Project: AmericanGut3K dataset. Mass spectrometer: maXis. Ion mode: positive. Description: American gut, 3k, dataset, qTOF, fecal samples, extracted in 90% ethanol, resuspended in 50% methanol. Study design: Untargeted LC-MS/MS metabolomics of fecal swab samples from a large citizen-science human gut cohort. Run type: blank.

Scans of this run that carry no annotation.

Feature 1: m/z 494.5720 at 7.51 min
|m/z|norm. int.|
|---:|---:|
|98.9848|999|
|172.0966|617|
|217.1993|291|
|243.1037|491|
|253.1976|363|
|270.3199|400|
|283.2591|636|
|297.1873|418|
|299.0904|418|
|304.2023|545|
|312.1557|763|
|315.2855|690|
|353.2513|363|
|378.3358|400|
|381.1663|382|
|492.5511|508|

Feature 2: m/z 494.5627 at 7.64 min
|m/z|norm. int.|
|---:|---:|
|81.0715|51|
|88.0785|62|
|107.0827|57|
|121.1003|42|
|233.1809|73|
|251.0495|51|
|274.0981|29|
|283.2620|40|
|373.7649|51|
|450.3481|38|
|475.3028|29|
|491.4338|40|
|492.4070|40|
|492.8498|87|
|494.5661|999|

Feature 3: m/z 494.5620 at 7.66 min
|m/z|norm. int.|
|---:|---:|
|98.9891|63|
|128.9514|72|
|153.0934|74|
|203.0340|60|
|229.0586|102|
|233.2316|104|
|236.1300|67|
|247.0551|44|
|278.2141|67|
|325.1223|70|
|330.0272|70|
|415.2200|37|
|457.3652|93|
|468.8564|44|
|476.4831|51|
|491.4088|42|
|491.8164|60|
|494.5664|999|

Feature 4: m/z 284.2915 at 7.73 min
|m/z|norm. int.|
|---:|---:|
|85.1020|76|
|95.0493|55|
|97.0664|74|
|107.0869|52|
|113.9646|69|
|123.1202|64|
|166.9299|55|
|177.0884|74|
|177.1681|64|
|186.1888|122|
|247.2415|67|
|263.7419|69|
|265.0857|67|
|265.2503|62|
|284.2953|999|

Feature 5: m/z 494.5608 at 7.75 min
|m/z|norm. int.|
|---:|---:|
|93.0704|66|
|98.9860|153|
|101.0921|79|
|110.0691|32|
|147.1131|54|
|155.0076|77|
|177.1159|50|
|285.1631|54|
|308.8456|38|
|363.1654|33|
|383.2163|33|
|437.2831|30|
|467.2432|27|
|472.2381|32|
|492.5610|35|
|494.5679|999|

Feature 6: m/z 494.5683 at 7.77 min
|m/z|norm. int.|
|---:|---:|
|98.9834|74|
|109.1023|67|
|112.0373|79|
|144.0926|81|
|173.0235|65|
|174.1151|98|
|215.1467|67|
|229.0342|48|
|236.0460|101|
|284.9605|43|
|354.7101|57|
|361.2445|67|
|369.4453|96|
|383.1837|57|
|408.8779|77|
|428.3532|41|
|473.0124|55|
|490.2859|43|
|492.5633|46|
|494.5646|999|

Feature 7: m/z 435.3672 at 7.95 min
|m/z|norm. int.|
|---:|---:|
|98.9836|999|
|113.1349|72|
|182.8689|49|
|197.0135|143|
|204.1118|58|
|214.9822|54|
|215.0038|78|
|267.0884|45|
|267.1738|94|
|285.0733|67|
|299.2758|45|
|351.9525|54|
|433.3044|38|

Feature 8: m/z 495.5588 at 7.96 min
|m/z|norm. int.|
|---:|---:|
|81.0705|482|
|97.0663|413|
|98.9831|999|
|118.0978|500|
|207.0999|448|
|267.1603|517|
|268.1797|379|
|309.0251|379|
|323.2976|413|
|324.0753|809|
|327.1729|362|
|330.2426|275|
|342.1273|448|
|409.7530|413|
|426.1686|379|
|435.1932|344|
|439.8364|413|
|453.3792|500|
|477.2781|465|
|493.2191|654|
|493.4229|344|

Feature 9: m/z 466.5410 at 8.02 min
|m/z|norm. int.|
|---:|---:|
|97.1015|80|
|126.0234|142|
|135.1199|90|
|178.1305|111|
|205.1990|94|
|226.0443|80|
|229.1202|73|
|241.2719|90|
|250.1653|108|
|271.2859|90|
|344.9179|97|
|376.1521|69|
|377.3838|156|
|385.8120|80|
|407.2649|76|
|466.5348|999|

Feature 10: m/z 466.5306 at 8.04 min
|m/z|norm. int.|
|---:|---:|
|89.0582|73|
|126.0234|76|
|149.0229|58|
|155.0155|87|
|234.0059|42|
|239.1502|52|
|247.2341|89|
|248.9326|52|
|273.1589|63|
|294.3143|52|
|295.0736|58|
|311.7981|50|
|347.2175|58|
|357.0808|102|
|419.8205|52|
|457.5419|89|
|464.2623|129|
|464.3054|68|
|464.4239|50|
|466.5348|999|

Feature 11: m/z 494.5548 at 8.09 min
|m/z|norm. int.|
|---:|---:|
|98.9811|795|
|111.1179|636|
|115.0149|477|
|149.1366|545|
|155.0229|500|
|229.0385|477|
|240.1188|795|
|283.1760|999|
|284.8239|590|
|287.7348|795|
|304.8051|500|
|375.2553|386|
|433.3464|613|
|436.3636|363|
|454.3397|568|
|479.3009|681|
|487.3861|613|
|492.5687|931|

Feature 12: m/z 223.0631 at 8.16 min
|m/z|norm. int.|
|---:|---:|
|79.0583|240|
|81.0694|342|
|115.0017|157|
|121.1010|481|
|123.1180|176|
|149.1329|620|
|150.1337|278|
|163.0389|204|
|169.9367|324|
|177.9553|324|
|180.0578|333|
|182.9627|194|
|200.9328|204|
|200.9737|222|
|205.1592|213|
|205.1982|268|
|206.1984|213|
|207.0112|157|
|207.0695|166|
|209.0145|176|
|223.0612|999|

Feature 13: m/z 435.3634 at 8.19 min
|m/z|norm. int.|
|---:|---:|
|98.9550|49|
|98.9846|999|
|116.9916|53|
|121.0979|57|
|178.9958|45|
|197.0078|40|
|200.9907|32|
|231.0193|57|
|247.0129|34|
|248.0148|45|
|249.0092|59|
|267.1596|61|
|311.2672|45|
|312.3092|81|
|341.2734|62|
|433.2978|42|

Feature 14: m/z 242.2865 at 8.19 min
|m/z|norm. int.|
|---:|---:|
|85.1002|36|
|86.0872|54|
|111.1181|42|
|171.1382|42|
|203.8829|37|
|225.1873|44|
|238.9038|41|
|242.2849|999|

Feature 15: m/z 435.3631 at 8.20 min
|m/z|norm. int.|
|---:|---:|
|98.9847|999|
|116.9949|53|
|152.0758|62|
|155.1090|32|
|165.0524|55|
|179.0002|53|
|210.9874|35|
|214.9888|40|
|229.0011|45|
|237.1858|37|
|255.2173|38|
|267.1709|50|
|311.3109|67|
|313.1849|50|
|325.0867|35|
|433.2604|28|
|433.3056|127|

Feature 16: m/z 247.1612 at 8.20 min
|m/z|norm. int.|
|---:|---:|
|106.0883|112|
|124.0865|999|
|125.0810|68|
|188.0955|71|
|189.1096|96|
|206.0914|56|
|247.1622|53|

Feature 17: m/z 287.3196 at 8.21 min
|m/z|norm. int.|
|---:|---:|
|103.0771|482|
|173.0557|517|
|248.0323|410|
|285.2867|303|
|285.3119|999|

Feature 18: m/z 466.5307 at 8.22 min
|m/z|norm. int.|
|---:|---:|
|89.0583|37|
|138.0664|43|
|154.1194|59|
|162.9064|37|
|163.0715|54|
|179.0501|55|
|214.0971|35|
|217.1927|43|
|242.2448|35|
|282.0428|39|
|299.0662|59|
|299.2721|50|
|313.3280|59|
|321.2755|54|
|333.1688|50|
|423.1988|72|
|463.3125|46|
|466.5355|999|

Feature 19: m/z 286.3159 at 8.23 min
|m/z|norm. int.|
|---:|---:|
|85.1018|908|
|165.0106|999|
|178.1156|817|
|194.0153|575|
|200.9081|484|
|268.8413|575|
|284.2903|484|
|284.3344|606|

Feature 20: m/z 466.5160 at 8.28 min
|m/z|norm. int.|
|---:|---:|
|126.0188|592|
|183.2027|740|
|204.0277|999|
|210.9622|814|
|215.1838|962|
|232.1038|999|
|235.1171|740|
|242.2846|999|
|391.7049|925|
|447.2367|740|
|449.3568|888|
|464.2975|814|
|464.4201|629|

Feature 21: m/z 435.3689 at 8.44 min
|m/z|norm. int.|
|---:|---:|
|85.0661|20|
|86.1034|21|
|98.9847|999|
|99.9807|25|
|100.9899|14|
|113.1350|17|
|116.9945|106|
|131.0767|16|
|169.1941|16|
|177.1681|19|
|182.9833|14|
|196.9773|27|
|197.0105|25|
|201.0738|19|
|203.1287|18|
|213.0055|32|
|229.0000|18|
|239.1507|14|
|263.1133|16|
|267.1796|52|
|268.1653|11|
|269.1407|19|
|300.2221|12|
|351.2061|28|
|358.2222|23|
|385.1878|11|
|401.1194|13|
|433.0874|10|
|433.2318|19|
|433.2993|105|
|433.3767|14|

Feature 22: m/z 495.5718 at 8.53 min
|m/z|norm. int.|
|---:|---:|
|87.0440|68|
|98.9823|57|
|100.9863|38|
|116.0706|63|
|119.0855|68|
|148.1274|41|
|176.1488|39|
|195.1449|39|
|199.8779|55|
|204.1335|52|
|206.7942|47|
|213.2402|39|
|254.2842|38|
|299.9977|48|
|331.0980|47|
|361.8359|68|
|391.2057|41|
|435.3300|41|
|453.3002|32|
|453.3356|32|
|454.3442|38|
|464.0156|41|
|492.5723|29|
|493.2100|64|
|493.5026|38|
|495.5682|999|

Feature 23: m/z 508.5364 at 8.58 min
|m/z|norm. int.|
|---:|---:|
|120.0856|500|
|136.1191|435|
|175.1374|338|
|198.1354|306|
|233.1762|580|
|256.2623|677|
|264.2745|483|
|270.3201|371|
|273.1949|483|
|284.2979|822|
|285.2978|677|
|339.2898|999|
|355.1957|548|
|375.1647|258|
|382.2388|532|
|408.3081|564|
|435.3790|435|
|491.4207|322|
|505.3434|725|
|506.3409|355|
|506.4760|564|
|507.0257|483|

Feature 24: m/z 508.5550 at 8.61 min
|m/z|norm. int.|
|---:|---:|
|162.9064|213|
|235.1672|305|
|256.2652|999|
|273.9331|194|
|284.3016|869|
|291.1952|240|
|311.2589|240|
|352.3642|176|
|407.3130|176|
|449.2097|277|
|456.2235|314|
|468.4321|222|
|493.4113|305|
|494.2657|203|
|505.3434|222|
|505.9265|157|

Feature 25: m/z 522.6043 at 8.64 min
|m/z|norm. int.|
|---:|---:|
|83.0803|12|
|98.9865|17|
|115.0795|10|
|123.0529|7|
|135.1152|18|
|141.1302|12|
|162.9089|16|
|221.9032|11|
|255.1615|11|
|268.7894|7|
|270.3109|17|
|340.8820|8|
|355.2571|16|
|357.1373|7|
|365.4379|11|
|380.2412|7|
|381.7473|12|
|383.9654|9|
|476.2850|11|
|476.5122|11|
|478.9746|7|
|495.8372|7|
|505.3213|7|
|506.3597|9|
|506.5259|7|
|517.8301|7|
|520.2548|9|
|520.3414|11|
|520.5892|7|
|520.6293|13|
|520.9389|9|
|522.5975|999|

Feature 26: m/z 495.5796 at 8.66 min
|m/z|norm. int.|
|---:|---:|
|85.0641|125|
|87.0450|200|
|98.9830|999|
|116.0681|108|
|117.0697|137|
|157.1253|146|
|175.1515|117|
|184.8875|121|
|187.0396|129|
|244.9380|87|
|249.0969|83|
|267.1766|187|
|269.2439|141|
|283.1705|92|
|285.1871|104|
|298.2715|67|
|298.3416|108|
|315.2267|141|
|346.1540|87|
|435.3525|71|
|440.2751|112|
|453.3459|196|
|457.3267|146|
|484.7805|167|
|489.0415|67|
|490.8073|79|
|492.5523|79|
|493.2306|275|
|493.3195|112|
|493.6585|92|
|494.0428|67|

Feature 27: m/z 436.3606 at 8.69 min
|m/z|norm. int.|
|---:|---:|
|98.9840|999|
|116.9943|137|
|164.9850|12|
|178.1661|13|
|181.0001|15|
|183.9947|16|
|193.1183|22|
|197.1081|15|
|199.0012|24|
|200.9828|15|
|228.9937|28|
|231.0143|20|
|240.2709|18|
|246.9982|19|
|267.1685|70|
|268.0894|23|
|269.3041|16|
|279.1794|25|
|284.2988|13|
|316.1151|17|
|329.3141|21|
|350.2060|14|
|421.3204|22|
|423.2464|16|
|433.2850|15|
|434.2988|38|

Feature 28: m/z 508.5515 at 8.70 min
|m/z|norm. int.|
|---:|---:|
|99.1149|29|
|129.0508|30|
|158.1500|32|
|177.1139|32|
|183.2137|20|
|199.0880|32|
|254.2496|23|
|256.2613|103|
|264.9299|42|
|283.1701|20|
|283.2654|31|
|284.2971|53|
|284.3294|28|
|286.2299|17|
|309.7775|32|
|339.2908|24|
|355.2170|28|
|371.2552|27|
|391.3572|36|
|499.5052|17|
|505.1816|18|
|505.2655|31|
|505.3182|52|
|506.3396|20|
|506.4832|22|
|506.5531|27|
|508.5458|999|

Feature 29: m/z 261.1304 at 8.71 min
|m/z|norm. int.|
|---:|---:|
|118.0826|83|
|175.0630|149|
|233.8983|99|
|261.1309|999|

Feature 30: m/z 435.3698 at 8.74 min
|m/z|norm. int.|
|---:|---:|
|85.0995|21|
|98.9845|999|
|100.9699|12|
|100.9878|16|
|113.1298|19|
|116.9950|56|
|153.1330|16|
|164.9772|13|
|164.9886|16|
|173.1332|14|
|178.1682|13|
|179.0017|61|
|180.0016|10|
|180.9773|37|
|190.9234|13|
|194.9968|15|
|196.9933|16|
|198.0147|19|
|198.9875|10|
|211.9848|17|
|214.9815|14|
|215.9848|15|
|228.9756|12|
|229.0023|40|
|239.1624|21|
|240.2715|13|
|267.1743|71|
|283.0892|12|
|351.1898|10|
|357.0340|11|
|391.3107|13|
|416.2201|16|
|421.3480|27|
|433.2981|109|
|433.8454|16|
